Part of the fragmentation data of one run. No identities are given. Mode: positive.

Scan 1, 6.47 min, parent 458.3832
pic 91.054 / 95, pic 111.079 / 85, pic 121.069 / 92
pic 124.991 / 159, pic 133.087 / 92, pic 158.112 / 99
pic 165.090 / 88, pic 177.110 / 127, pic 188.104 / 92
pic 195.124 / 339, pic 247.205 / 134, pic 286.129 / 85
pic 291.233 / 117, pic 294.032 / 85, pic 309.081 / 85
pic 315.180 / 852, pic 316.185 / 184, pic 331.298 / 88
pic 363.309 / 1000, pic 364.310 / 177, pic 369.161 / 131
pic 380.339 / 95, pic 441.317 / 463, pic 442.328 / 141
pic 443.248 / 102, pic 452.297 / 92, pic 455.185 / 92
pic 455.945 / 88

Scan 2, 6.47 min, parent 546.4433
pic 89.063 / 55, pic 105.068 / 63, pic 121.069 / 102
pic 133.086 / 113, pic 165.092 / 80, pic 177.112 / 141
pic 190.120 / 52, pic 209.116 / 71, pic 221.146 / 86
pic 235.132 / 52, pic 247.210 / 79, pic 273.225 / 72
pic 291.230 / 60, pic 299.200 / 57, pic 315.183 / 60
pic 335.259 / 69, pic 336.254 / 58, pic 337.104 / 138
pic 403.232 / 192, pic 404.237 / 76, pic 442.311 / 57
pic 451.324 / 60, pic 452.329 / 61, pic 459.281 / 63
pic 493.342 / 53, pic 529.375 / 1000, pic 530.379 / 390
pic 531.373 / 101

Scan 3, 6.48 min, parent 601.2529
pic 105.033 / 404, pic 105.064 / 152, pic 131.086 / 157
pic 133.086 / 146, pic 157.029 / 140, pic 163.075 / 326
pic 183.217 / 298, pic 186.129 / 174, pic 210.118 / 146
pic 232.143 / 174, pic 247.146 / 163, pic 252.164 / 146
pic 261.104 / 298, pic 265.166 / 225, pic 295.682 / 140
pic 316.225 / 140, pic 333.212 / 163, pic 342.768 / 152
pic 343.266 / 152, pic 365.136 / 1000, pic 366.141 / 213
pic 506.803 / 152, pic 589.377 / 208, pic 593.916 / 247
pic 594.415 / 270, pic 596.926 / 146, pic 598.404 / 180
pic 599.359 / 174

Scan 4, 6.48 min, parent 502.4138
pic 121.066 / 95, pic 123.077 / 53, pic 133.085 / 89
pic 134.086 / 68, pic 135.083 / 105, pic 159.084 / 55
pic 163.074 / 65, pic 164.088 / 57, pic 165.031 / 55
pic 177.115 / 179, pic 209.121 / 165, pic 219.123 / 53
pic 235.133 / 53, pic 262.144 / 57, pic 271.153 / 99
pic 275.152 / 57, pic 291.231 / 63, pic 292.238 / 82
pic 336.265 / 61, pic 359.208 / 498, pic 360.213 / 118
pic 384.207 / 55, pic 406.256 / 55, pic 441.320 / 108
pic 483.275 / 55, pic 485.346 / 1000, pic 486.350 / 462
pic 487.350 / 110

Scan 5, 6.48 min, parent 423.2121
pic 95.087 / 471, pic 107.085 / 980, pic 109.065 / 451
pic 123.118 / 412, pic 151.097 / 471, pic 165.085 / 392
pic 178.115 / 431, pic 179.130 / 471, pic 182.209 / 392
pic 199.125 / 451, pic 203.173 / 431, pic 214.105 / 490
pic 219.174 / 510, pic 239.158 / 549, pic 258.187 / 412
pic 275.182 / 510, pic 278.954 / 471, pic 301.144 / 686
pic 301.184 / 412, pic 302.144 / 510, pic 328.284 / 471
pic 335.175 / 510, pic 371.205 / 431, pic 382.253 / 451
pic 384.273 / 529, pic 420.279 / 1000, pic 421.228 / 726
pic 421.286 / 843

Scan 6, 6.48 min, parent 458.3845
pic 90.068 / 57, pic 109.105 / 55, pic 133.086 / 156
pic 135.118 / 68, pic 143.116 / 49, pic 157.084 / 53
pic 163.088 / 55, pic 165.090 / 66, pic 195.085 / 62
pic 209.117 / 109, pic 220.990 / 55, pic 227.128 / 70
pic 231.205 / 51, pic 247.203 / 76, pic 253.147 / 70
pic 291.228 / 101, pic 292.235 / 51, pic 315.180 / 1000
pic 316.185 / 168, pic 317.182 / 96, pic 335.254 / 55
pic 362.224 / 53, pic 363.308 / 111, pic 413.335 / 55
pic 440.356 / 51, pic 441.320 / 833, pic 442.324 / 279
pic 443.325 / 57

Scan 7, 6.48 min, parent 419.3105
pic 105.033 / 317, pic 106.036 / 34, pic 123.120 / 40
pic 133.087 / 37, pic 163.075 / 1000, pic 163.103 / 52
pic 164.080 / 155, pic 165.083 / 39, pic 166.096 / 34
pic 167.107 / 37, pic 171.062 / 52, pic 171.142 / 37
pic 177.111 / 70, pic 179.000 / 37, pic 188.008 / 40
pic 205.017 / 39, pic 216.050 / 39, pic 216.146 / 34
pic 227.178 / 37, pic 287.153 / 45, pic 288.120 / 36
pic 301.142 / 40, pic 307.179 / 39, pic 342.270 / 44
pic 353.194 / 63, pic 355.232 / 36, pic 359.320 / 49
pic 417.301 / 39

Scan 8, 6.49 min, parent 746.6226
pic 93.070 / 393, pic 127.070 / 429, pic 128.060 / 393
pic 133.085 / 1000, pic 135.118 / 482, pic 144.117 / 429
pic 175.074 / 464, pic 189.163 / 411, pic 211.064 / 393
pic 218.095 / 411, pic 219.121 / 411, pic 243.093 / 464
pic 314.872 / 554, pic 319.237 / 411, pic 331.208 / 411
pic 369.002 / 429, pic 377.207 / 536, pic 381.006 / 411
pic 401.219 / 411, pic 407.122 / 482, pic 466.401 / 411
pic 481.564 / 429, pic 547.339 / 536, pic 612.261 / 447
pic 725.981 / 429, pic 729.531 / 554, pic 743.433 / 732
pic 744.555 / 643

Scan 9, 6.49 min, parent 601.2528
pic 105.035 / 515, pic 133.084 / 460, pic 141.122 / 166
pic 161.116 / 160, pic 163.074 / 417, pic 164.077 / 356
pic 228.237 / 172, pic 232.131 / 196, pic 233.079 / 797
pic 234.081 / 190, pic 243.148 / 166, pic 262.109 / 196
pic 283.258 / 196, pic 287.149 / 166, pic 299.251 / 166
pic 303.258 / 209, pic 304.238 / 276, pic 312.239 / 166
pic 332.741 / 184, pic 365.134 / 1000, pic 381.094 / 386
pic 458.186 / 178, pic 502.823 / 276, pic 593.923 / 344
pic 594.410 / 435, pic 596.404 / 190, pic 597.382 / 202
pic 599.329 / 258

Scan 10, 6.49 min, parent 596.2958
pic 105.034 / 357, pic 106.037 / 55, pic 108.092 / 24
pic 133.086 / 53, pic 149.024 / 26, pic 149.060 / 578
pic 150.063 / 64, pic 163.075 / 1000, pic 164.077 / 145
pic 166.091 / 38, pic 177.110 / 63, pic 193.086 / 467
pic 194.092 / 34, pic 195.095 / 24, pic 221.117 / 197
pic 261.157 / 24, pic 301.142 / 39, pic 319.225 / 44
pic 341.101 / 367, pic 342.104 / 64, pic 369.134 / 103
pic 370.133 / 26, pic 399.142 / 158, pic 400.149 / 36
pic 469.240 / 24, pic 494.242 / 24, pic 563.389 / 28
pic 579.222 / 25

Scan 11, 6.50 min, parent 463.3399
pic 121.104 / 473, pic 124.080 / 382, pic 127.034 / 418
pic 133.087 / 1000, pic 155.101 / 382, pic 160.990 / 455
pic 161.114 / 491, pic 199.120 / 473, pic 210.118 / 455
pic 215.090 / 436, pic 219.203 / 364, pic 221.135 / 400
pic 225.270 / 400, pic 234.156 / 473, pic 249.043 / 418
pic 267.167 / 436, pic 276.165 / 400, pic 283.172 / 563
pic 310.124 / 509, pic 310.204 / 509, pic 327.211 / 400
pic 341.142 / 436, pic 350.068 / 509, pic 375.184 / 382
pic 385.299 / 745, pic 411.285 / 436, pic 425.321 / 436
pic 427.362 / 436

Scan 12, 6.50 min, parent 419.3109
pic 101.062 / 116, pic 105.034 / 509, pic 106.039 / 121
pic 107.042 / 110, pic 138.982 / 110, pic 161.089 / 127
pic 163.074 / 1000, pic 164.081 / 127, pic 165.031 / 144
pic 165.080 / 116, pic 169.017 / 127, pic 171.137 / 237
pic 177.112 / 150, pic 179.005 / 127, pic 200.805 / 110
pic 227.181 / 121, pic 239.170 / 110, pic 255.136 / 144
pic 271.160 / 150, pic 307.130 / 162, pic 353.202 / 127
pic 375.230 / 139, pic 383.128 / 121, pic 393.980 / 116
pic 394.197 / 121, pic 400.065 / 127, pic 403.384 / 139
pic 416.304 / 150

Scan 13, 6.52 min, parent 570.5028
pic 103.055 / 164, pic 117.092 / 179, pic 127.148 / 172
pic 133.088 / 396, pic 159.101 / 194, pic 177.111 / 313
pic 227.091 / 187, pic 243.153 / 194, pic 315.288 / 194
pic 320.759 / 209, pic 352.169 / 172, pic 371.229 / 455
pic 438.181 / 179, pic 449.764 / 194, pic 476.230 / 172
pic 514.247 / 216, pic 520.292 / 172, pic 537.415 / 224
pic 539.482 / 194, pic 549.331 / 194, pic 551.349 / 172
pic 551.416 / 299, pic 552.414 / 440, pic 553.431 / 1000
pic 554.437 / 612, pic 555.434 / 201, pic 568.436 / 455
pic 568.864 / 187

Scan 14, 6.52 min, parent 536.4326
pic 106.053 / 282, pic 115.078 / 282, pic 144.076 / 318
pic 177.110 / 271, pic 193.127 / 282, pic 199.133 / 271
pic 203.085 / 282, pic 227.241 / 271, pic 234.083 / 282
pic 245.143 / 412, pic 254.143 / 306, pic 261.109 / 482
pic 274.183 / 294, pic 309.085 / 353, pic 336.184 / 318
pic 432.209 / 282, pic 494.811 / 294, pic 505.291 / 282
pic 526.898 / 306, pic 527.008 / 306, pic 527.879 / 976
pic 528.379 / 1000, pic 528.880 / 447, pic 530.352 / 471
pic 530.862 / 694, pic 533.338 / 365, pic 533.386 / 341
pic 534.345 / 377

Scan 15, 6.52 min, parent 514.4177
pic 126.103 / 126, pic 133.085 / 166, pic 155.099 / 301
pic 199.127 / 131, pic 221.143 / 126, pic 222.156 / 121
pic 227.120 / 176, pic 270.800 / 131, pic 274.170 / 131
pic 297.167 / 131, pic 340.210 / 131, pic 342.689 / 136
pic 383.751 / 126, pic 391.313 / 121, pic 394.213 / 126
pic 401.051 / 131, pic 495.379 / 191, pic 505.862 / 1000
pic 506.366 / 723, pic 506.865 / 136, pic 507.364 / 151
pic 507.999 / 126, pic 508.342 / 457, pic 508.846 / 206
pic 512.017 / 126, pic 512.325 / 728, pic 512.828 / 171
pic 512.895 / 126

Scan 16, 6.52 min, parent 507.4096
pic 115.074 / 72, pic 133.086 / 109, pic 177.109 / 118
pic 178.113 / 67, pic 210.124 / 76, pic 221.136 / 109
pic 231.099 / 65, pic 296.174 / 65, pic 301.274 / 130
pic 314.805 / 65, pic 318.201 / 67, pic 407.337 / 213
pic 408.337 / 181, pic 424.361 / 95, pic 425.369 / 93
pic 429.319 / 1000, pic 430.320 / 185, pic 431.378 / 67
pic 497.337 / 67, pic 498.853 / 271, pic 499.357 / 366
pic 499.847 / 88, pic 501.331 / 222, pic 502.340 / 86
pic 505.297 / 72, pic 505.348 / 67, pic 505.800 / 67
pic 505.857 / 382

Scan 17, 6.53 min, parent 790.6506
pic 133.083 / 301, pic 152.081 / 315, pic 161.096 / 315
pic 177.116 / 288, pic 209.044 / 315, pic 219.124 / 356
pic 222.124 / 342, pic 223.147 / 288, pic 241.073 / 342
pic 265.169 / 288, pic 274.187 / 329, pic 303.192 / 561
pic 314.276 / 274, pic 336.166 / 301, pic 357.227 / 274
pic 368.235 / 274, pic 473.288 / 425, pic 504.045 / 329
pic 542.260 / 301, pic 553.457 / 356, pic 560.966 / 288
pic 573.271 / 301, pic 580.132 / 315, pic 582.294 / 342
pic 749.509 / 288, pic 773.557 / 1000, pic 774.562 / 726
pic 788.577 / 452

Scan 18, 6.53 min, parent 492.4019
pic 105.032 / 129, pic 121.082 / 129, pic 129.054 / 124
pic 133.087 / 310, pic 137.129 / 124, pic 155.104 / 129
pic 177.115 / 205, pic 305.166 / 129, pic 342.767 / 129
pic 386.650 / 148, pic 392.746 / 319, pic 393.251 / 186
pic 395.222 / 290, pic 406.256 / 143, pic 449.777 / 143
pic 450.794 / 148, pic 465.295 / 219, pic 479.372 / 133
pic 483.851 / 1000, pic 484.353 / 619, pic 484.855 / 171
pic 485.840 / 129, pic 486.330 / 367, pic 486.837 / 310
pic 487.329 / 138, pic 489.380 / 186, pic 490.309 / 381
pic 490.815 / 295

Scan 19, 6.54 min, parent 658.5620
pic 105.036 / 290, pic 126.105 / 258, pic 133.084 / 538
pic 137.141 / 269, pic 161.115 / 280, pic 167.001 / 258
pic 173.094 / 269, pic 177.112 / 398, pic 204.161 / 258
pic 217.124 / 258, pic 231.998 / 269, pic 240.120 / 269
pic 252.134 / 301, pic 265.164 / 462, pic 267.102 / 258
pic 271.261 / 312, pic 305.943 / 344, pic 340.111 / 258
pic 345.167 / 344, pic 365.137 / 290, pic 401.247 / 333
pic 459.270 / 366, pic 508.227 / 280, pic 621.307 / 269
pic 639.467 / 430, pic 641.483 / 1000, pic 642.487 / 366
pic 656.493 / 613

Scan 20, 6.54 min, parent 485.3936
pic 120.049 / 160, pic 124.084 / 154, pic 133.085 / 154
pic 141.114 / 176, pic 163.074 / 245, pic 166.088 / 160
pic 213.225 / 160, pic 221.132 / 356, pic 283.178 / 229
pic 384.239 / 239, pic 387.296 / 191, pic 392.749 / 442
pic 395.225 / 325, pic 407.335 / 681, pic 408.341 / 298
pic 419.177 / 186, pic 465.382 / 537, pic 466.379 / 213
pic 468.821 / 154, pic 475.341 / 202, pic 476.840 / 575
pic 477.346 / 505, pic 478.354 / 234, pic 479.322 / 197
pic 482.406 / 1000, pic 483.295 / 202, pic 483.403 / 734
pic 483.849 / 415

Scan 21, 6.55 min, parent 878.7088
pic 107.052 / 344, pic 121.066 / 236, pic 133.092 / 247
pic 149.063 / 258, pic 166.129 / 258, pic 195.099 / 269
pic 196.022 / 269, pic 206.111 / 236, pic 221.135 / 366
pic 298.169 / 269, pic 314.213 / 247, pic 353.207 / 247
pic 353.237 / 344, pic 370.240 / 290, pic 468.323 / 269
pic 532.263 / 323, pic 533.261 / 366, pic 537.276 / 236
pic 554.453 / 290, pic 563.304 / 236, pic 680.248 / 247
pic 682.329 / 236, pic 685.954 / 236, pic 697.268 / 236
pic 705.984 / 258, pic 788.876 / 236, pic 861.621 / 1000
pic 862.623 / 290

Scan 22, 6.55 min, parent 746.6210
pic 89.057 / 295, pic 133.085 / 463, pic 137.096 / 295
pic 149.058 / 231, pic 177.110 / 231, pic 183.206 / 263
pic 213.117 / 263, pic 221.135 / 263, pic 299.186 / 263
pic 313.258 / 253, pic 315.286 / 305, pic 327.287 / 231
pic 335.124 / 231, pic 338.108 / 231, pic 410.249 / 253
pic 433.069 / 253, pic 455.538 / 284, pic 475.189 / 284
pic 483.368 / 516, pic 484.377 / 990, pic 485.282 / 242
pic 485.369 / 284, pic 586.177 / 242, pic 629.386 / 263
pic 686.459 / 242, pic 729.540 / 1000, pic 730.533 / 663
pic 735.354 / 253

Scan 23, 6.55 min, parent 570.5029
pic 100.043 / 96, pic 109.065 / 81, pic 111.122 / 84
pic 121.101 / 127, pic 133.085 / 158, pic 135.083 / 93
pic 177.110 / 173, pic 181.099 / 93, pic 207.146 / 87
pic 221.138 / 146, pic 251.128 / 90, pic 265.168 / 195
pic 271.265 / 99, pic 297.160 / 93, pic 371.227 / 291
pic 372.237 / 136, pic 396.212 / 84, pic 405.147 / 87
pic 421.349 / 99, pic 467.239 / 96, pic 481.302 / 143
pic 537.334 / 87, pic 551.412 / 115, pic 552.409 / 90
pic 553.430 / 1000, pic 554.427 / 208, pic 555.433 / 93
pic 568.445 / 121

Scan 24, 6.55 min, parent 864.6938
pic 97.104 / 431, pic 99.044 / 397, pic 107.085 / 362
pic 133.087 / 672, pic 156.872 / 345, pic 161.121 / 379
pic 177.111 / 431, pic 219.126 / 362, pic 227.128 / 379
pic 257.246 / 569, pic 277.148 / 362, pic 333.121 / 431
pic 352.202 / 379, pic 353.207 / 465, pic 414.272 / 362
pic 435.053 / 431, pic 436.186 / 362, pic 497.279 / 362
pic 517.312 / 414, pic 557.754 / 431, pic 598.258 / 431
pic 615.301 / 397, pic 698.855 / 414, pic 725.451 / 397
pic 795.561 / 362, pic 847.595 / 707, pic 861.620 / 1000
pic 862.613 / 465

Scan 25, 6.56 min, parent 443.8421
pic 109.100 / 125, pic 133.086 / 195, pic 149.027 / 135
pic 177.111 / 385, pic 188.101 / 125, pic 191.181 / 130
pic 274.170 / 135, pic 296.681 / 130, pic 298.167 / 125
pic 333.204 / 125, pic 339.718 / 130, pic 340.208 / 210
pic 345.256 / 200, pic 352.208 / 205, pic 377.216 / 160
pic 391.139 / 135, pic 414.719 / 130, pic 421.246 / 140
pic 424.309 / 175, pic 432.815 / 410, pic 433.322 / 465
pic 433.831 / 130, pic 435.296 / 1000, pic 435.798 / 375
pic 441.216 / 130, pic 441.318 / 425, pic 441.825 / 225
pic 442.322 / 610

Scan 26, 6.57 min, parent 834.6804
pic 121.101 / 147, pic 133.088 / 250, pic 175.103 / 130
pic 177.113 / 136, pic 187.071 / 130, pic 213.129 / 141
pic 217.156 / 147, pic 221.135 / 169, pic 229.220 / 185
pic 310.285 / 163, pic 315.287 / 196, pic 365.128 / 299
pic 376.228 / 136, pic 404.195 / 125, pic 427.149 / 196
pic 485.327 / 158, pic 516.625 / 169, pic 537.248 / 136
pic 582.941 / 152, pic 597.781 / 130, pic 622.308 / 130
pic 654.837 / 147, pic 817.585 / 1000, pic 818.595 / 451
pic 819.598 / 223, pic 828.244 / 136, pic 830.872 / 141
pic 832.608 / 228

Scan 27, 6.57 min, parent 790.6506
pic 102.060 / 141, pic 127.150 / 130, pic 129.076 / 136
pic 133.086 / 198, pic 177.112 / 283, pic 227.237 / 130
pic 249.165 / 130, pic 267.165 / 136, pic 271.265 / 175
pic 275.149 / 124, pic 309.197 / 232, pic 337.101 / 130
pic 353.210 / 175, pic 355.223 / 130, pic 397.245 / 175
pic 447.286 / 203, pic 452.314 / 136, pic 535.784 / 147
pic 549.931 / 130, pic 561.060 / 124, pic 591.360 / 215
pic 592.949 / 164, pic 700.953 / 141, pic 757.860 / 130
pic 771.541 / 147, pic 773.562 / 1000, pic 773.644 / 220
pic 774.561 / 316

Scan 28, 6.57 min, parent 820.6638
pic 131.076 / 265, pic 133.083 / 265, pic 145.099 / 422
pic 163.076 / 265, pic 177.111 / 578, pic 185.094 / 301
pic 244.095 / 277, pic 245.121 / 386, pic 296.191 / 289
pic 301.278 / 518, pic 302.282 / 277, pic 309.192 / 566
pic 332.019 / 325, pic 337.198 / 313, pic 345.178 / 277
pic 345.299 / 277, pic 346.317 / 325, pic 409.154 / 361
pic 434.079 / 337, pic 461.246 / 289, pic 479.287 / 277
pic 514.269 / 349, pic 634.845 / 289, pic 639.145 / 277
pic 803.570 / 1000, pic 804.579 / 506, pic 817.593 / 518
pic 818.593 / 325

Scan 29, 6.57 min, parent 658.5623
pic 109.101 / 144, pic 133.087 / 583, pic 141.165 / 144
pic 160.088 / 133, pic 175.135 / 150, pic 177.115 / 267
pic 205.122 / 133, pic 221.135 / 200, pic 291.186 / 194
pic 305.182 / 167, pic 315.283 / 394, pic 316.295 / 178
pic 365.138 / 156, pic 449.301 / 144, pic 453.338 / 161
pic 459.278 / 183, pic 465.311 / 172, pic 466.255 / 161
pic 482.383 / 233, pic 518.443 / 139, pic 626.392 / 205
pic 629.910 / 156, pic 639.483 / 139, pic 641.485 / 1000
pic 642.485 / 478, pic 643.489 / 333, pic 656.434 / 144
pic 656.492 / 278

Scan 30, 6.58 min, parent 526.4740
pic 111.122 / 65, pic 127.146 / 97, pic 133.084 / 240
pic 149.091 / 83, pic 166.090 / 65, pic 177.112 / 130
pic 178.114 / 95, pic 188.101 / 73, pic 190.116 / 62
pic 201.118 / 70, pic 221.142 / 117, pic 222.145 / 78
pic 227.128 / 200, pic 243.129 / 62, pic 245.137 / 107
pic 246.139 / 62, pic 315.285 / 85, pic 327.199 / 390
pic 328.201 / 68, pic 332.233 / 75, pic 337.274 / 157
pic 353.230 / 62, pic 436.778 / 65, pic 507.380 / 132
pic 508.388 / 122, pic 509.402 / 1000, pic 510.407 / 208
pic 524.327 / 93

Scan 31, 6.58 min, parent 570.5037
pic 102.070 / 103, pic 111.118 / 95, pic 133.085 / 164
pic 144.078 / 118, pic 166.090 / 103, pic 168.100 / 99
pic 177.112 / 137, pic 183.214 / 99, pic 221.137 / 179
pic 225.064 / 103, pic 227.232 / 229, pic 243.147 / 179
pic 265.165 / 103, pic 271.266 / 126, pic 309.189 / 130
pic 315.285 / 107, pic 327.258 / 95, pic 371.228 / 485
pic 372.232 / 157, pic 480.806 / 149, pic 510.493 / 99
pic 538.330 / 168, pic 551.416 / 107, pic 552.417 / 122
pic 553.428 / 1000, pic 554.436 / 340, pic 555.429 / 176
pic 568.441 / 183

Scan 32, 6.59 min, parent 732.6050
pic 113.132 / 93, pic 131.070 / 208, pic 133.085 / 506
pic 161.117 / 115, pic 175.100 / 140, pic 177.113 / 478
pic 221.140 / 540, pic 257.245 / 115, pic 258.249 / 93
pic 265.167 / 217, pic 271.265 / 165, pic 283.174 / 93
pic 301.274 / 264, pic 309.191 / 298, pic 315.290 / 102
pic 337.098 / 102, pic 433.348 / 106, pic 485.288 / 90
pic 486.296 / 96, pic 547.330 / 118, pic 548.332 / 99
pic 634.885 / 115, pic 715.519 / 1000, pic 716.524 / 398
pic 717.530 / 124, pic 729.539 / 447, pic 730.457 / 127
pic 730.540 / 447

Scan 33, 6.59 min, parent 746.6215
pic 104.058 / 135, pic 113.099 / 145, pic 113.130 / 150
pic 133.086 / 295, pic 161.121 / 116, pic 177.112 / 387
pic 217.030 / 140, pic 221.137 / 227, pic 229.163 / 135
pic 271.261 / 232, pic 303.985 / 116, pic 313.209 / 140
pic 315.285 / 188, pic 337.108 / 174, pic 353.221 / 179
pic 371.186 / 130, pic 374.233 / 150, pic 399.118 / 116
pic 405.281 / 126, pic 452.741 / 145, pic 547.328 / 343
pic 547.402 / 130, pic 553.418 / 193, pic 729.535 / 1000
pic 730.546 / 406, pic 731.532 / 121, pic 743.436 / 169
pic 744.550 / 126

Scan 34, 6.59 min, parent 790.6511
pic 127.148 / 236, pic 133.084 / 217, pic 177.115 / 368
pic 218.094 / 207, pic 235.139 / 207, pic 262.202 / 264
pic 265.164 / 217, pic 266.164 / 207, pic 309.191 / 245
pic 311.188 / 245, pic 315.284 / 481, pic 323.993 / 207
pic 365.132 / 330, pic 406.212 / 207, pic 411.216 / 207
pic 442.273 / 274, pic 496.968 / 245, pic 499.173 / 283
pic 508.245 / 207, pic 532.283 / 207, pic 563.851 / 264
pic 583.786 / 217, pic 677.487 / 236, pic 697.410 / 207
pic 765.371 / 217, pic 773.564 / 1000, pic 774.557 / 472
pic 775.573 / 330

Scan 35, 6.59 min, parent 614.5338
pic 131.081 / 72, pic 133.087 / 178, pic 163.030 / 84
pic 177.111 / 437, pic 221.138 / 169, pic 265.162 / 172
pic 271.261 / 72, pic 277.088 / 75, pic 298.746 / 105
pic 303.115 / 72, pic 309.205 / 108, pic 315.288 / 169
pic 336.096 / 72, pic 337.106 / 238, pic 338.099 / 72
pic 365.154 / 72, pic 366.352 / 90, pic 371.229 / 72
pic 415.249 / 244, pic 447.233 / 87, pic 450.287 / 72
pic 501.247 / 75, pic 593.836 / 75, pic 596.452 / 99
pic 597.456 / 1000, pic 598.458 / 304, pic 599.475 / 160
pic 612.467 / 105

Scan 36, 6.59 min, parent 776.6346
pic 133.086 / 521, pic 161.121 / 315, pic 177.114 / 466
pic 183.210 / 302, pic 219.126 / 315, pic 221.134 / 493
pic 227.241 / 315, pic 271.262 / 713, pic 272.152 / 302
pic 301.225 / 302, pic 338.217 / 315, pic 346.305 / 315
pic 359.316 / 397, pic 384.741 / 356, pic 398.243 / 315
pic 465.318 / 480, pic 482.301 / 315, pic 506.556 / 342
pic 513.584 / 315, pic 515.243 / 329, pic 547.337 / 356
pic 634.289 / 356, pic 706.935 / 315, pic 723.438 / 342
pic 759.541 / 1000, pic 760.560 / 466, pic 773.555 / 425
pic 774.557 / 658

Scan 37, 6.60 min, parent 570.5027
pic 113.132 / 81, pic 124.077 / 72, pic 127.151 / 61
pic 133.086 / 250, pic 177.111 / 101, pic 185.154 / 65
pic 199.127 / 108, pic 218.109 / 61, pic 221.138 / 117
pic 227.166 / 59, pic 265.164 / 158, pic 271.256 / 113
pic 287.682 / 61, pic 291.186 / 63, pic 293.211 / 61
pic 315.289 / 104, pic 327.199 / 124, pic 334.269 / 63
pic 353.222 / 83, pic 371.225 / 300, pic 538.336 / 119
pic 538.828 / 95, pic 549.343 / 61, pic 553.429 / 1000
pic 554.433 / 367, pic 555.440 / 83, pic 567.879 / 68
pic 568.870 / 68

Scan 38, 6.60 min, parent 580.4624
pic 133.086 / 468, pic 139.113 / 206, pic 146.095 / 206
pic 221.143 / 254, pic 298.739 / 214, pic 327.758 / 214
pic 339.106 / 206, pic 341.108 / 214, pic 359.316 / 206
pic 361.125 / 976, pic 367.235 / 206, pic 383.338 / 278
pic 419.220 / 278, pic 425.723 / 206, pic 441.746 / 206
pic 443.336 / 222, pic 459.201 / 270, pic 462.455 / 206
pic 565.452 / 214, pic 571.903 / 960, pic 572.403 / 1000
pic 574.382 / 714, pic 574.896 / 365, pic 577.299 / 302
pic 577.360 / 206, pic 577.417 / 524, pic 578.429 / 222
pic 578.852 / 206

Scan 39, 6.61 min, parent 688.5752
pic 109.102 / 91, pic 117.090 / 104, pic 124.086 / 67
pic 131.070 / 84, pic 133.085 / 301, pic 134.088 / 171
pic 161.116 / 74, pic 175.097 / 84, pic 177.112 / 331
pic 221.137 / 149, pic 222.138 / 82, pic 257.246 / 91
pic 265.161 / 95, pic 266.169 / 87, pic 271.258 / 115
pic 283.178 / 91, pic 301.275 / 201, pic 315.286 / 121
pic 353.219 / 167, pic 399.269 / 76, pic 503.309 / 97
pic 504.303 / 100, pic 671.492 / 1000, pic 672.501 / 290
pic 673.498 / 69, pic 682.464 / 78, pic 685.510 / 283
pic 686.511 / 193

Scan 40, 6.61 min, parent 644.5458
pic 113.133 / 80, pic 117.091 / 91, pic 133.086 / 354
pic 161.113 / 65, pic 177.111 / 268, pic 221.140 / 164
pic 239.146 / 82, pic 257.246 / 177, pic 271.258 / 89
pic 277.108 / 93, pic 301.275 / 233, pic 302.275 / 82
pic 309.198 / 69, pic 327.208 / 71, pic 363.310 / 73
pic 365.137 / 246, pic 397.244 / 84, pic 415.254 / 95
pic 442.290 / 67, pic 459.284 / 190, pic 460.283 / 95
pic 540.413 / 71, pic 627.467 / 1000, pic 628.467 / 443
pic 629.467 / 82, pic 630.480 / 91, pic 641.483 / 184
pic 642.483 / 91

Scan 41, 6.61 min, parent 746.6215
pic 133.084 / 214, pic 141.160 / 107, pic 177.109 / 167
pic 177.129 / 107, pic 183.219 / 98, pic 268.218 / 124
pic 271.259 / 167, pic 299.004 / 98, pic 309.182 / 111
pic 359.314 / 137, pic 365.135 / 158, pic 380.091 / 98
pic 403.348 / 98, pic 407.158 / 103, pic 432.229 / 103
pic 433.064 / 107, pic 446.204 / 98, pic 485.560 / 111
pic 490.289 / 107, pic 503.303 / 158, pic 523.117 / 111
pic 553.251 / 98, pic 597.456 / 120, pic 642.484 / 141
pic 729.539 / 1000, pic 730.545 / 346, pic 731.538 / 192
pic 744.557 / 120

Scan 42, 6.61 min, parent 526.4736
pic 133.086 / 127, pic 148.045 / 47, pic 175.093 / 42
pic 177.112 / 210, pic 199.122 / 63, pic 205.146 / 41
pic 218.065 / 45, pic 221.138 / 175, pic 243.150 / 108
pic 254.123 / 42, pic 263.128 / 39, pic 265.162 / 82
pic 283.174 / 89, pic 309.193 / 115, pic 327.202 / 410
pic 328.203 / 141, pic 421.353 / 47, pic 428.258 / 73
pic 429.266 / 54, pic 436.775 / 76, pic 494.306 / 54
pic 505.868 / 69, pic 507.379 / 50, pic 509.403 / 1000
pic 510.408 / 324, pic 511.411 / 54, pic 520.360 / 60
pic 524.412 / 52

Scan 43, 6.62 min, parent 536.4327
pic 102.066 / 188, pic 122.064 / 126, pic 124.084 / 121
pic 133.088 / 373, pic 151.116 / 109, pic 177.040 / 121
pic 177.113 / 167, pic 199.104 / 121, pic 218.100 / 121
pic 261.109 / 130, pic 289.159 / 209, pic 295.688 / 109
pic 339.846 / 109, pic 343.776 / 113, pic 379.858 / 113
pic 436.772 / 440, pic 475.345 / 105, pic 519.356 / 134
pic 527.878 / 1000, pic 528.375 / 774, pic 528.875 / 247
pic 530.358 / 787, pic 530.863 / 180, pic 531.325 / 113

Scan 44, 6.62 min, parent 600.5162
pic 103.075 / 40, pic 117.090 / 45, pic 133.086 / 322
pic 161.117 / 40, pic 177.112 / 170, pic 213.223 / 50
pic 221.139 / 116, pic 257.248 / 228, pic 261.110 / 43
pic 265.166 / 55, pic 301.275 / 121, pic 309.190 / 55
pic 315.286 / 37, pic 327.207 / 36, pic 345.299 / 55
pic 365.136 / 130, pic 371.232 / 41, pic 415.253 / 230
pic 517.370 / 68, pic 518.374 / 72, pic 539.419 / 45
pic 540.415 / 42, pic 583.442 / 1000, pic 584.444 / 282
pic 585.451 / 75, pic 593.915 / 48, pic 597.460 / 55
pic 598.457 / 36

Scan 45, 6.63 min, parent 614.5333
pic 112.120 / 36, pic 133.086 / 147, pic 134.961 / 33
pic 177.112 / 110, pic 183.212 / 55, pic 207.053 / 53
pic 221.140 / 148, pic 227.236 / 65, pic 233.071 / 58
pic 242.987 / 39, pic 265.165 / 78, pic 271.262 / 102
pic 272.270 / 38, pic 309.192 / 61, pic 315.293 / 46
pic 337.107 / 64, pic 338.104 / 39, pic 371.228 / 76
pic 397.239 / 34, pic 415.252 / 270, pic 416.249 / 63
pic 491.384 / 40, pic 509.408 / 46, pic 533.349 / 45
pic 553.423 / 35, pic 597.457 / 1000, pic 598.461 / 297
pic 599.466 / 148

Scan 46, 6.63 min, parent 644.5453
pic 133.085 / 323, pic 168.103 / 112, pic 177.110 / 291
pic 214.221 / 91, pic 257.252 / 147, pic 264.270 / 98
pic 265.164 / 161, pic 271.266 / 109, pic 283.174 / 154
pic 301.275 / 126, pic 310.194 / 130, pic 315.295 / 119
pic 345.292 / 137, pic 353.214 / 109, pic 365.135 / 488
pic 366.137 / 116, pic 414.755 / 102, pic 415.243 / 95
pic 459.274 / 277, pic 505.801 / 98, pic 539.414 / 102
pic 561.392 / 239, pic 562.399 / 207, pic 627.468 / 1000
pic 628.470 / 376, pic 629.471 / 154, pic 638.948 / 109
pic 641.481 / 144

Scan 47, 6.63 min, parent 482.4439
pic 133.086 / 247, pic 141.112 / 87, pic 146.092 / 50
pic 146.109 / 52, pic 155.094 / 98, pic 177.114 / 323
pic 183.209 / 78, pic 199.128 / 104, pic 210.121 / 76
pic 221.138 / 163, pic 235.820 / 54, pic 239.153 / 93
pic 243.148 / 54, pic 246.196 / 54, pic 265.165 / 158
pic 283.175 / 559, pic 285.172 / 67, pic 315.291 / 85
pic 333.263 / 56, pic 384.238 / 85, pic 421.359 / 50
pic 446.805 / 58, pic 450.776 / 128, pic 463.354 / 56
pic 465.379 / 1000, pic 466.379 / 252, pic 467.389 / 70
pic 480.277 / 56

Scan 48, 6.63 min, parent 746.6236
pic 119.090 / 75, pic 133.086 / 232, pic 134.084 / 141
pic 139.042 / 75, pic 169.107 / 105, pic 177.114 / 127
pic 195.035 / 78, pic 207.120 / 78, pic 221.136 / 105
pic 222.150 / 82, pic 243.093 / 82, pic 243.161 / 75
pic 266.855 / 85, pic 281.195 / 75, pic 283.268 / 127
pic 309.186 / 121, pic 318.204 / 88, pic 353.212 / 160
pic 397.252 / 186, pic 427.152 / 85, pic 441.269 / 121
pic 457.994 / 78, pic 485.290 / 108, pic 509.395 / 78
pic 657.159 / 78, pic 729.539 / 1000, pic 730.546 / 232
pic 731.548 / 85

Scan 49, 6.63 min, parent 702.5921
pic 133.084 / 103, pic 163.074 / 219, pic 177.112 / 100
pic 183.098 / 64, pic 184.219 / 72, pic 221.140 / 201
pic 240.120 / 62, pic 265.163 / 62, pic 271.264 / 195
pic 309.198 / 103, pic 310.211 / 75, pic 315.286 / 121
pic 337.102 / 67, pic 353.218 / 134, pic 355.287 / 87
pic 359.312 / 62, pic 365.136 / 589, pic 397.163 / 62
pic 415.253 / 62, pic 503.305 / 201, pic 504.316 / 113
pic 605.429 / 80, pic 606.426 / 116, pic 679.916 / 64
pic 685.510 / 1000, pic 686.523 / 273, pic 687.518 / 64
pic 700.448 / 62

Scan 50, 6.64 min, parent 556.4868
pic 113.129 / 31, pic 117.092 / 54, pic 131.071 / 29
pic 133.085 / 311, pic 134.091 / 48, pic 169.194 / 42
pic 177.112 / 191, pic 213.222 / 67, pic 221.138 / 108
pic 222.141 / 38, pic 257.249 / 132, pic 265.164 / 131
pic 271.266 / 51, pic 301.273 / 113, pic 327.205 / 33
pic 345.297 / 32, pic 353.219 / 43, pic 371.227 / 229
pic 372.230 / 37, pic 407.338 / 38, pic 458.784 / 35
pic 495.391 / 47, pic 496.407 / 30, pic 539.415 / 1000
pic 540.417 / 453, pic 541.421 / 85, pic 549.888 / 35
pic 554.437 / 55

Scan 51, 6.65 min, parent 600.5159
pic 133.087 / 232, pic 169.195 / 116, pic 170.197 / 58
pic 177.112 / 128, pic 210.115 / 60, pic 213.219 / 64
pic 221.137 / 126, pic 257.246 / 118, pic 261.110 / 72
pic 265.164 / 110, pic 301.272 / 124, pic 314.226 / 64
pic 315.284 / 110, pic 365.134 / 192, pic 366.131 / 146
pic 371.224 / 102, pic 415.254 / 130, pic 416.256 / 66
pic 417.255 / 94, pic 494.299 / 74, pic 503.320 / 96
pic 583.440 / 1000, pic 584.443 / 268, pic 585.462 / 64
pic 593.920 / 94, pic 594.410 / 86, pic 597.458 / 86
pic 598.463 / 134

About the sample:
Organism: Homo sapiens
Instrument: maXis
Study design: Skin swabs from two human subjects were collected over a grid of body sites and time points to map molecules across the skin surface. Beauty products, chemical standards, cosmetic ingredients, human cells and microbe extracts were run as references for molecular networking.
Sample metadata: material: skin swab
Project: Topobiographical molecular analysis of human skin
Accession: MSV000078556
